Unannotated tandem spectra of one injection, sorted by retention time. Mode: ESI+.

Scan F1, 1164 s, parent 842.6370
Ion m/z: 146.9819,184.0734,217.0824,220.9685,244.2734,282.7047,286.9696,305.2637,408.8186,567.1381,570.4288,590.0220,637.5205,655.3322,659.5013,783.4931,829.2823,838.4594,840.6124
Height: 35,48,4,4,4,5,4,4,5,5,4,4,14,5,100,12,5,4,4

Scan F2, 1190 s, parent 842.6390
Ion m/z: 183.9595,657.6578,659.6143,767.6245,782.7023,783.5647,784.6084
Height: 30,4,3,4,10,57,100

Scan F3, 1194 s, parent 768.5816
Ion m/z: 184.0583,185.0277,186.0788,527.3334,709.4426,768.5925
Height: 100,24,7,6,5,10

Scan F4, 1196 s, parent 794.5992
Ion m/z: 184.0475,185.0252,526.3408,527.3511,611.5340,735.5406,794.5940
Height: 100,16,3,6,4,29,9

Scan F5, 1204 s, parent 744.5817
Ion m/z: 184.0446,185.0361,186.0638,503.3305,504.3311
Height: 100,25,8,6,5

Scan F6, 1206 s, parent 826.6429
Ion m/z: 184.1127,363.2673,437.3524,462.2816,463.3130,464.3928,479.3726,504.2123,533.5419,544.2287,558.5320,589.6384,613.6224,640.8466,643.6025,664.9294,685.6920,686.6490,694.9249,696.5519,739.4676,741.6589,764.5759,766.9025,767.5492,768.5773,788.5909,789.8606,791.5986,793.1834,794.6644,807.8962,808.6772,809.6310,818.1444,826.6546
Height: 28,6,5,11,12,28,4,4,4,4,4,15,7,7,15,4,4,8,6,7,5,4,10,6,72,82,7,5,5,8,13,5,21,7,4,100

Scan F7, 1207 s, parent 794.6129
Ion m/z: 184.0709,611.5507,734.8115,735.5466,794.6198
Height: 64,14,8,100,7

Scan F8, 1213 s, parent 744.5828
Ion m/z: 184.0860,185.0974,186.1349,503.4025,603.6696
Height: 100,13,4,3,4

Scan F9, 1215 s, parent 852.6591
Ion m/z: 184.0534,259.2639,291.1379,306.1931,412.2454,433.3334,435.3750,475.1407,478.4377,479.5424,490.3956,525.2559,538.7048,566.2381,596.4552,633.7688,668.8159,669.5419,694.2783,711.6745,735.7051,740.5735,749.3525,750.1847,757.0024,764.6841,792.6363,793.6458,794.7847,799.6210,806.9440,816.5835,817.5275,832.6593,834.9138,835.8218
Height: 5,4,3,4,4,6,4,5,11,4,11,4,4,4,4,4,5,11,4,8,40,6,4,5,5,3,24,77,100,4,4,11,11,9,14,5

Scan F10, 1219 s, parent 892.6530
Ion m/z: 490.3988,833.5776,834.6473
Height: 5,11,100

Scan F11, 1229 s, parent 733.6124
Ion m/z: 184.0735,185.0773,186.0779
Height: 100,24,11

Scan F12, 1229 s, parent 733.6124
Ion m/z: 184.0561,185.0600,186.0654,715.6054
Height: 100,28,10,18

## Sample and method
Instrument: LTQ Velos ETD
Run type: pooled QC
Method: LC-MS/MS lipidomics positive mode
Study: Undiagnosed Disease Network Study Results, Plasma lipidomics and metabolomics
